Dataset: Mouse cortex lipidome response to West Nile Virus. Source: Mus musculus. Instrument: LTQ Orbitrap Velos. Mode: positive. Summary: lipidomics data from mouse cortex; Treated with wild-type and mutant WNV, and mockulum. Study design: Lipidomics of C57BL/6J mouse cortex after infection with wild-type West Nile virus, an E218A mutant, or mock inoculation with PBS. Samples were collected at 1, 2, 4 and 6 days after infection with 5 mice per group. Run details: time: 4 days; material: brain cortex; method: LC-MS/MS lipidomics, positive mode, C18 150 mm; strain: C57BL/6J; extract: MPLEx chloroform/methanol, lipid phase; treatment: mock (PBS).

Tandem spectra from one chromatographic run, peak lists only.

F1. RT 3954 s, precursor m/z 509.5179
455.500[100], 435.470[17], 417.491[5]

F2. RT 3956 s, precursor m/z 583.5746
581.739[100], 562.210[95], 527.281[99], 510.794[55],
494.323[39], 349.369[50], 330.087[52], 279.326[27],
221.256[23], 177.130[63]

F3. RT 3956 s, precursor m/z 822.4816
679.821[31], 604.963[39], 602.599[34], 555.778[32],
425.249[34], 338.408[33], 284.791[34], 264.267[84],
229.099[34], 184.072[100]

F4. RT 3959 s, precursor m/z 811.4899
768.623[22], 752.584[47], 751.666[17], 713.482[100],
649.761[39], 649.064[13], 631.656[78], 630.734[28],
628.690[12], 184.007[92]

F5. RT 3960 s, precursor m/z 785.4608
768.668[58], 767.664[96], 728.767[23], 726.586[100],
725.608[25], 651.270[35], 577.887[33], 426.495[23],
408.388[51], 407.683[28]

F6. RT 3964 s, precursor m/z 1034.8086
1016.169[8], 998.994[7], 989.085[5], 976.045[4],
974.089[12], 627.654[100], 431.190[6], 430.422[5],
341.336[5]

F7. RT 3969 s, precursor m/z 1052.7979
1034.921[77], 1009.190[10], 993.768[100], 990.906[7],
929.959[7], 869.895[16], 766.783[76], 694.299[9],
526.343[29], 331.323[8]

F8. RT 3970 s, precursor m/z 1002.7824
984.261[100], 970.852[43], 959.821[73], 959.097[40],
830.622[66], 765.414[71], 764.658[47], 732.572[42],
729.562[53], 379.366[62]

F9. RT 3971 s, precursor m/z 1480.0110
901.590[27], 880.604[29], 879.555[28], 878.563[59],
877.643[90], 876.561[100], 875.642[38], 874.475[23],
604.612[24], 602.749[28]

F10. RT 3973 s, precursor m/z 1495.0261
1477.108[27], 920.605[42], 899.575[31], 898.473[86],
897.455[99], 873.817[30], 872.553[92], 871.471[100],
623.645[46], 597.538[28]

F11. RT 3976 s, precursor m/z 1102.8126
1085.001[70], 1083.867[32], 1062.660[31], 1046.843[100],
1043.925[42], 1043.302[37], 792.633[80], 550.401[37],
498.313[32], 468.332[53]

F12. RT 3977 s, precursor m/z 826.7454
821.211[16], 810.159[72], 809.144[100], 783.363[31],
754.932[29], 729.792[16], 702.467[19], 617.673[20],
552.760[18], 507.520[94]

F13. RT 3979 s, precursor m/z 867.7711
850.000[39], 725.493[12], 706.377[10], 705.691[42],
689.723[16], 687.809[100], 686.913[36], 675.768[16],
441.972[12], 412.700[10]

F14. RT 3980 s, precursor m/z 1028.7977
1010.634[100], 998.819[47], 998.176[87], 972.731[80],
968.775[60], 967.956[42], 958.136[51], 868.233[56],
538.771[49], 394.337[42]

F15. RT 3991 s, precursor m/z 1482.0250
1463.411[29], 881.636[31], 880.637[39], 879.607[77],
878.545[85], 877.571[100], 876.664[93], 875.542[34],
604.550[66], 603.646[35]

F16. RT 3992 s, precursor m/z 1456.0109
1438.392[33], 1117.076[31], 881.027[43], 879.588[44],
853.643[53], 852.627[35], 851.536[100], 850.673[63],
605.709[38], 604.731[32]

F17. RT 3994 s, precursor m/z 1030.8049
1018.530[25], 1012.949[100], 1012.117[35], 974.847[25],
745.609[33], 651.752[40], 536.551[31], 486.370[24],
471.500[26], 446.228[43]

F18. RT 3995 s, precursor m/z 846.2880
355.069[14], 299.061[44], 295.102[29], 281.050[27],
239.094[52], 225.042[79], 221.084[100], 184.073[78],
167.055[20], 149.044[55]

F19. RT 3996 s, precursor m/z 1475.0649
900.637[67], 899.559[100], 898.690[28], 897.617[41],
878.641[33], 877.577[54], 872.545[48], 871.466[65],
850.533[57], 849.536[83]

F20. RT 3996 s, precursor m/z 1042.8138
658.551[100], 640.542[6], 578.586[5], 560.575[77],
385.273[13], 310.310[19]

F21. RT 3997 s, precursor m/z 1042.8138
1024.971[48], 996.737[5], 783.024[5], 658.693[100],
635.443[7], 578.749[9]

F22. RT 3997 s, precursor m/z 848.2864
299.061[37], 281.051[24], 239.094[44], 226.042[26],
225.042[100], 223.080[21], 222.084[24], 221.084[95],
167.055[21], 149.044[81]

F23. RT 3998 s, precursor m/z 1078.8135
1060.997[100], 1059.841[44], 1051.993[27], 1020.354[31],
1019.613[36], 935.805[36], 824.587[25], 778.462[30],
699.412[34], 547.394[27]

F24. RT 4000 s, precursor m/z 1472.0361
1298.372[12], 1298.014[7], 1246.335[8], 986.152[6],
623.482[6], 575.500[14], 278.940[10], 274.969[100],
256.957[13], 188.057[6]

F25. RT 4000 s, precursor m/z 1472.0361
1415.887[50], 1414.922[65], 897.568[100], 895.477[48],
875.552[61], 873.706[76], 871.484[98], 851.543[36],
849.570[67], 601.581[38]

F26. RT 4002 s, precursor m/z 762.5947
185.006[9], 184.012[100]

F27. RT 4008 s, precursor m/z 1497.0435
921.575[37], 900.578[68], 899.646[100], 898.812[31],
897.530[35], 875.625[23], 874.676[32], 873.474[27],
872.492[64], 871.653[89]

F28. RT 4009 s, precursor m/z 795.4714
777.795[59], 654.742[16], 637.677[18], 633.739[45],
617.750[69], 615.743[100], 614.796[25], 545.467[23],
405.298[12], 264.899[22]

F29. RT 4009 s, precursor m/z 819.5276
816.685[43], 801.739[51], 776.563[43], 747.770[100],
699.672[40], 652.647[44], 409.260[49], 394.377[35],
371.092[54], 264.288[36]

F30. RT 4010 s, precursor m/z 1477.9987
901.600[13], 900.589[18], 877.562[93], 876.561[22],
875.573[100], 874.602[16], 852.608[15], 851.651[17],
603.611[35], 601.600[36]
